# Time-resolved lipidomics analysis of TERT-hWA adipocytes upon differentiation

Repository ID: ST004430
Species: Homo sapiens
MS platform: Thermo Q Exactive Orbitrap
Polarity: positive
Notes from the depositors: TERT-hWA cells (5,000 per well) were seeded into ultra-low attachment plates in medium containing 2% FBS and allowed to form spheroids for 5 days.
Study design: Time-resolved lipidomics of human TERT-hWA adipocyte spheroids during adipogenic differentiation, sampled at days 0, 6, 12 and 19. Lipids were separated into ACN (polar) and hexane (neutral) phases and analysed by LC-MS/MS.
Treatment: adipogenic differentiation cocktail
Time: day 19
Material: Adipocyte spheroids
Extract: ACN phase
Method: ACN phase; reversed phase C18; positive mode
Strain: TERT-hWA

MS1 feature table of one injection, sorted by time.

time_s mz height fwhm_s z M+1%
1643 302.1594 5.5e4 79 - -
1643 353.2305 5.3e4 48 - -
1646 392.2289 6.9e4 466 - -
1646 292.1759 6.0e4 40 - -
1646 307.1899 5.7e4 24 - -
1646 378.3215 5.6e4 66 - -
1646 551.5148 4.7e4 45 - -
1646 263.1634 4.6e4 34 - -
1649 402.8249 8.0e4 889 - -
1649 377.2692 7.1e4 374 - -
1651 554.1768 1.3e5 905 - -
1651 480.1587 7.8e4 913 - -
1651 341.9302 5.8e4 21 - -
1651 585.4766 5.3e4 27 - -
1654 483.4096 1.6e5 1156 - -
1654 388.8596 7.3e4 138 - -
1654 460.3064 6.6e4 85 - -
1654 638.6571 6.3e4 82 - -
1654 299.1851 6.0e4 24 - -
1654 290.2775 5.5e4 37 - -
1654 520.4378 5.3e4 34 - -
1654 257.2115 5.3e4 58 - -
1654 258.2070 5.2e4 42 - -
1654 567.5746 5.1e4 21 - -
1654 369.2976 4.9e4 24 - -
1656 276.2175 7.6e4 445 - -
1656 641.8386 5.5e4 42 - -
1656 296.2074 4.4e4 29 - -
1659 274.8818 1.3e5 767 - -
1659 283.1157 1.3e5 626 - -
1659 333.3002 1.1e5 828 - -
1659 332.0060 1.1e5 591 - -
1659 453.3987 9.3e4 802 - -
1659 531.4782 8.9e4 427 - -
1659 311.2949 6.3e4 32 - -
1659 298.2460 6.3e4 185 - -
1662 352.3063 1.2e5 1046 - -
1662 311.1845 9.3e4 695 - -
1662 347.8906 8.9e4 212 - -
1662 456.8476 7.2e4 265 - -
1662 291.8718 6.5e4 196 - -
1662 628.1940 6.5e4 156 - -
1662 287.1477 5.0e4 34 - -
1664 475.4156 1.8e5 390 1 34
1664 370.1291 1.8e5 647 - -
1664 279.2322 1.6e5 833 - -
1664 284.2952 1.4e5 1127 - -
1664 287.9619 1.2e5 368 - -
1664 571.4620 1.2e5 879 - -
1664 344.0353 6.0e4 16 - -
1664 281.2111 5.6e4 61 - -
1664 364.2570 5.0e4 29 - -
1667 398.8881 1.7e5 416 - -
1667 492.4421 1.7e5 254 1 50
1667 300.2022 1.6e5 1148 - -
1667 332.2068 1.3e5 602 - -
1667 320.8718 9.7e4 222 3 75
1667 407.2796 7.7e4 289 - -
1667 323.1826 5.4e4 32 - -
1667 269.0746 5.2e4 37 - -
1670 299.2584 9.1e4 735 - -
1670 267.2321 6.9e4 310 - -
1670 381.3414 6.6e4 130 - -
1670 488.9564 5.9e4 26 - -
1670 276.2620 5.1e4 56 - -
1672 301.9886 6.4e4 26 - -
1672 286.1655 5.0e4 34 - -
1675 420.3198 1.8e5 557 - -
1675 332.8403 6.3e4 50 - -
1675 378.3214 6.0e4 48 - -
1675 267.2688 5.5e4 82 - -
1675 330.1913 5.5e4 40 - -
1675 391.3113 5.3e4 199 - -
1675 374.2176 5.0e4 26 - -
1678 330.2642 6.7e4 169 - -
1678 524.8348 6.4e4 162 - -
1680 306.2428 6.3e4 284 - -
1680 387.1362 6.1e4 191 - -
1680 306.2642 5.7e4 37 - -
1680 384.3475 5.0e4 56 - -
1680 328.2487 4.7e4 32 - -
1683 585.4502 6.7e4 236 - -
1683 536.8038 6.3e4 29 - -
1683 304.2125 5.6e4 72 - -
1686 562.3666 1.8e5 794 - -
1686 272.1497 1.7e5 738 - -
1686 352.2340 6.7e4 238 - -
1686 299.1851 5.7e4 42 - -
1686 585.4769 5.5e4 66 - -
1686 364.1754 5.3e4 32 - -
1688 400.8282 7.9e4 849 - -
1688 353.2302 6.0e4 42 - -
1688 272.2589 5.2e4 50 - -
1688 263.1640 5.2e4 19 - -
1691 389.1125 4.8e4 21 - -
1694 380.2800 1.3e5 482 - -
1694 277.1418 1.2e5 631 - -
1694 295.2270 9.8e4 762 - -
1694 353.1576 8.3e4 535 - -
1694 290.2775 5.4e4 29 - -
